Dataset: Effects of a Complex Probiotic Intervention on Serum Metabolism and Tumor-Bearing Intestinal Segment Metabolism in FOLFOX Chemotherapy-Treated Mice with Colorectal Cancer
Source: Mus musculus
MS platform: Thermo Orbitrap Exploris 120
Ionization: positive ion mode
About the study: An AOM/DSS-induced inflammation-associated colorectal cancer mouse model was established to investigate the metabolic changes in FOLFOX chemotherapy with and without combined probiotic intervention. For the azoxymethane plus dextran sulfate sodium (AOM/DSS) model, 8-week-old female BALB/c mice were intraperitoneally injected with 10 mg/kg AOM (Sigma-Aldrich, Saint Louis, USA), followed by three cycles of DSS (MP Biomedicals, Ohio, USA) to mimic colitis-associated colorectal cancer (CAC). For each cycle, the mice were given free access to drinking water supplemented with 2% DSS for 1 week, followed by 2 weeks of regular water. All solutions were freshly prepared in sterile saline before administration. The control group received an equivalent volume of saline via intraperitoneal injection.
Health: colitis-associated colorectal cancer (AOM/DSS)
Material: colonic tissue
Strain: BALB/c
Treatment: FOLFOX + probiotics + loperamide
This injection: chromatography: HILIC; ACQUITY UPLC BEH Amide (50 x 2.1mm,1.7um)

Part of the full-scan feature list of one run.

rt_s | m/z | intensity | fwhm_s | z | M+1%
212 | 310.113 | 4.9e5 | 3 | - | -
212 | 274.092 | 3.8e5 | 3 | - | -
212 | 199.119 | 2.7e5 | 5 | - | -
212 | 292.102 | 2.6e5 | 3 | - | -
212 | 327.166 | 2.4e5 | 4 | - | -
212 | 253.014 | 2.1e6 | 3 | - | -
212 | 213.022 | 1.9e6 | 3 | - | -
212 | 273.043 | 1.5e6 | 3 | - | -
212 | 381.073 | 1.2e6 | 2 | - | -
212 | 295.025 | 1.1e6 | 3 | - | -
212 | 178.107 | 9.8e5 | 12 | 1 | 7
212 | 379.007 | 9.5e5 | 3 | - | -
212 | 318.986 | 9.2e5 | 3 | - | -
212 | 359.228 | 7.9e5 | 4 | 1 | 18
212 | 284.135 | 7.3e5 | 9 | - | -
212 | 385.256 | 6.6e5 | 4 | - | -
212 | 226.079 | 6.4e5 | 3 | - | -
212 | 102.055 | 5.8e5 | 7 | - | -
212 | 173.103 | 5.3e5 | 12 | - | -
212 | 484.226 | 4.4e5 | 3 | - | -
212 | 371.192 | 4.3e5 | 3 | - | -
212 | 441.094 | 4.2e5 | 2 | - | -
212 | 275.171 | 4.1e5 | 3 | - | -
212 | 276.018 | 4.1e5 | 7 | - | -
212 | 303.202 | 3.8e5 | 9 | - | -
212 | 120.011 | 3.4e5 | 5 | - | -
212 | 375.235 | 3.4e5 | 3 | - | -
212 | 160.108 | 3.3e5 | 3 | - | -
212 | 231.109 | 3.2e5 | 4 | - | -
212 | 256.094 | 3.0e5 | 4 | - | -
212 | 397.255 | 2.9e5 | 3 | - | -
212 | 306.159 | 2.9e5 | 5 | - | -
212 | 255.145 | 2.6e5 | 6 | - | -
212 | 232.165 | 2.5e5 | 3 | - | -
212 | 88.021 | 2.4e5 | 4 | - | -
213 | 101.071 | 2.1e6 | 4 | - | -
213 | 241.094 | 2.1e6 | 3 | - | -
213 | 185.032 | 1.7e6 | 3 | - | -
213 | 263.076 | 1.7e6 | 3 | - | -
213 | 521.283 | 1.1e6 | 4 | 1 | 26
213 | 422.106 | 1.0e6 | 7 | 1 | 21
213 | 207.014 | 1.0e6 | 5 | - | -
213 | 709.345 | 6.8e5 | 3 | 1 | 41
213 | 151.048 | 6.2e5 | 3 | - | -
213 | 337.109 | 5.7e5 | 2 | - | -
213 | 444.068 | 5.5e5 | 3 | - | -
213 | 152.031 | 5.2e5 | 3 | - | -
213 | 331.172 | 4.1e5 | 5 | - | -
213 | 375.065 | 4.1e5 | 2 | - | -
213 | 85.048 | 3.8e5 | 3 | - | -
213 | 170.024 | 2.5e5 | 3 | - | -
213 | 131.047 | 2.4e5 | 3 | - | -
213 | 252.095 | 2.2e5 | 5 | - | -
214 | 318.065 | 1.9e6 | 5 | 1 | 8
214 | 513.127 | 1.1e6 | 3 | - | -
214 | 105.068 | 6.6e5 | 3 | - | -
214 | 486.116 | 6.2e5 | 3 | - | -
214 | 80.049 | 5.8e5 | 3 | - | -
214 | 340.047 | 5.5e5 | 5 | - | -
214 | 491.145 | 2.2e5 | 3 | - | -
214 | 345.076 | 2.0e6 | 4 | 1 | 10
214 | 150.014 | 1.6e6 | 8 | - | -
214 | 277.038 | 8.1e5 | 4 | - | -
214 | 218.150 | 8.0e5 | 7 | - | -
214 | 499.111 | 6.0e5 | 3 | - | -
214 | 472.100 | 5.2e5 | 3 | - | -
214 | 215.139 | 4.5e5 | 5 | - | -
214 | 326.031 | 3.9e5 | 4 | - | -
214 | 267.134 | 3.6e5 | 3 | - | -
214 | 155.042 | 3.4e5 | 2 | - | -
214 | 445.089 | 3.4e5 | 3 | - | -
214 | 109.102 | 3.3e5 | 3 | - | -
214 | 88.039 | 3.3e5 | 7 | - | -
214 | 299.020 | 3.0e5 | 4 | - | -
214 | 367.057 | 2.9e5 | 4 | - | -
214 | 431.074 | 2.5e5 | 3 | - | -
214 | 171.995 | 2.2e5 | 6 | - | -
214 | 255.978 | 2.2e5 | 6 | - | -
215 | 304.049 | 1.1e6 | 5 | - | -
215 | 331.060 | 7.1e5 | 4 | - | -
215 | 318.191 | 4.1e5 | 4 | - | -
215 | 232.017 | 4.0e5 | 7 | - | -
215 | 192.998 | 3.0e5 | 10 | - | -
215 | 269.086 | 2.9e5 | 3 | - | -
215 | 430.053 | 2.4e5 | 5 | - | -
215 | 209.128 | 2.4e5 | 3 | - | -
215 | 189.123 | 2.3e5 | 3 | - | -
215 | 260.197 | 2.3e5 | 7 | - | -
216 | 283.083 | 1.7e6 | 3 | - | -
216 | 255.097 | 1.6e6 | 7 | 1 | 11
216 | 244.075 | 1.5e6 | 3 | - | -
216 | 261.101 | 1.1e6 | 3 | - | -
216 | 299.057 | 6.6e5 | 3 | - | -
216 | 304.198 | 6.2e5 | 3 | - | -
216 | 745.420 | 5.9e5 | 3 | - | -
216 | 262.128 | 5.6e5 | 3 | - | -
216 | 247.129 | 5.1e5 | 3 | - | -
216 | 318.177 | 3.8e5 | 3 | - | -
216 | 123.055 | 3.6e5 | 8 | - | -
216 | 220.106 | 3.5e5 | 3 | - | -
216 | 238.999 | 3.1e5 | 5 | - | -
216 | 131.081 | 3.0e5 | 4 | - | -
216 | 430.279 | 2.5e5 | 4 | - | -
216 | 231.170 | 9.6e5 | 3 | - | -
216 | 203.114 | 8.9e5 | 5 | - | -
216 | 212.064 | 6.3e5 | 3 | - | -
216 | 234.046 | 5.3e5 | 3 | - | -
216 | 190.082 | 5.1e5 | 4 | - | -
216 | 174.112 | 3.5e5 | 3 | - | -
216 | 182.081 | 2.7e5 | 4 | - | -
216 | 259.028 | 2.5e5 | 7 | - | -
216 | 199.006 | 2.4e5 | 6 | - | -
217 | 202.071 | 6.2e5 | 3 | - | -
217 | 113.084 | 5.1e5 | 6 | - | -
217 | 114.077 | 2.3e5 | 6 | - | -
218 | 259.140 | 1.1e6 | 4 | - | -
218 | 246.181 | 6.3e5 | 5 | - | -
218 | 389.215 | 4.8e5 | 4 | - | -
218 | 301.151 | 4.2e5 | 3 | - | -
218 | 233.113 | 3.5e5 | 3 | - | -
218 | 190.107 | 3.5e5 | 3 | - | -
218 | 371.113 | 3.3e5 | 11 | - | -
218 | 147.114 | 3.2e5 | 3 | - | -
218 | 168.077 | 2.9e5 | 5 | - | -
218 | 316.175 | 2.5e5 | 7 | - | -
218 | 190.118 | 2.3e5 | 3 | - | -
218 | 304.175 | 1.3e6 | 3 | - | -
218 | 74.096 | 9.8e5 | 15 | - | -
218 | 128.070 | 8.3e5 | 11 | - | -
218 | 238.045 | 6.4e5 | 3 | - | -
218 | 260.027 | 6.3e5 | 3 | - | -
218 | 216.063 | 6.1e5 | 3 | - | -
218 | 174.149 | 4.3e5 | 3 | - | -
218 | 112.091 | 3.4e5 | 9 | - | -
218 | 172.133 | 3.3e5 | 4 | - | -
218 | 381.213 | 3.2e5 | 4 | - | -
218 | 379.221 | 2.6e5 | 4 | - | -
219 | 385.129 | 1.3e6 | 5 | 1 | 15
219 | 442.277 | 9.9e5 | 11 | 1 | 24
219 | 202.166 | 7.7e5 | 7 | - | -
219 | 107.967 | 6.4e5 | 14 | - | -
219 | 345.188 | 5.4e5 | 3 | - | -
219 | 184.979 | 4.8e5 | 3 | - | -
220 | 578.305 | 1.8e6 | 4 | 1 | 28
220 | 373.219 | 4.5e5 | 10 | - | -
220 | 184.133 | 3.9e5 | 5 | - | -
220 | 351.200 | 3.6e5 | 8 | - | -
220 | 498.237 | 3.6e5 | 5 | - | -
220 | 281.106 | 3.0e5 | 15 | - | -
220 | 333.188 | 2.5e5 | 3 | - | -
220 | 132.102 | 2.0e6 | 20 | - | -
220 | 100.076 | 1.5e6 | 3 | - | -
220 | 260.160 | 9.5e5 | 3 | - | -
220 | 434.189 | 5.4e5 | 5 | - | -
220 | 300.203 | 4.5e5 | 5 | - | -
220 | 332.099 | 4.1e5 | 4 | - | -
220 | 287.135 | 3.3e5 | 5 | - | -
220 | 612.299 | 2.6e5 | 3 | - | -
220 | 188.993 | 2.2e5 | 5 | - | -
221 | 161.130 | 2.6e6 | 3 | - | -
221 | 448.143 | 1.7e6 | 3 | - | -
221 | 682.389 | 7.6e5 | 3 | - | -
221 | 491.247 | 5.6e5 | 7 | - | -
221 | 340.101 | 2.8e5 | 3 | - | -
222 | 434.127 | 2.0e6 | 3 | 1 | 17
222 | 365.069 | 1.3e6 | 3 | - | -
222 | 448.234 | 1.1e6 | 3 | - | -
222 | 407.117 | 1.1e6 | 3 | - | -
222 | 446.160 | 5.9e5 | 3 | - | -
222 | 71.073 | 4.1e5 | 3 | - | -
222 | 302.075 | 3.9e5 | 3 | - | -
222 | 521.139 | 3.9e5 | 3 | - | -
222 | 416.262 | 3.7e5 | 6 | - | -
222 | 381.043 | 2.8e5 | 3 | - | -
222 | 98.983 | 2.7e5 | 3 | - | -
222 | 269.087 | 2.7e5 | 3 | - | -
222 | 155.118 | 2.3e5 | 4 | - | -
222 | 505.169 | 2.0e6 | 3 | - | -
222 | 523.199 | 1.9e6 | 3 | - | -
222 | 384.065 | 1.7e6 | 3 | 1 | 40
222 | 125.002 | 1.7e6 | 3 | - | -
222 | 404.131 | 1.7e6 | 3 | 1 | 26
222 | 262.103 | 1.6e6 | 3 | - | -
222 | 386.120 | 1.5e6 | 3 | - | -
222 | 357.225 | 1.1e6 | 10 | - | -
222 | 432.221 | 1.1e6 | 3 | - | -
222 | 283.110 | 8.0e5 | 3 | - | -
222 | 414.187 | 7.9e5 | 3 | - | -
222 | 255.065 | 7.8e5 | 3 | - | -
222 | 266.076 | 7.2e5 | 3 | - | -
222 | 86.096 | 5.6e5 | 19 | - | -
222 | 124.998 | 4.7e5 | 3 | - | -
222 | 98.986 | 3.7e5 | 3 | - | -
222 | 277.046 | 3.4e5 | 3 | - | -
222 | 333.214 | 2.8e5 | 7 | - | -
222 | 482.309 | 2.5e5 | 7 | - | -
222 | 165.066 | 2.4e5 | 27 | - | -
222 | 390.234 | 2.2e5 | 5 | - | -
223 | 274.187 | 1.8e6 | 12 | - | -
223 | 189.123 | 1.7e6 | 6 | - | -
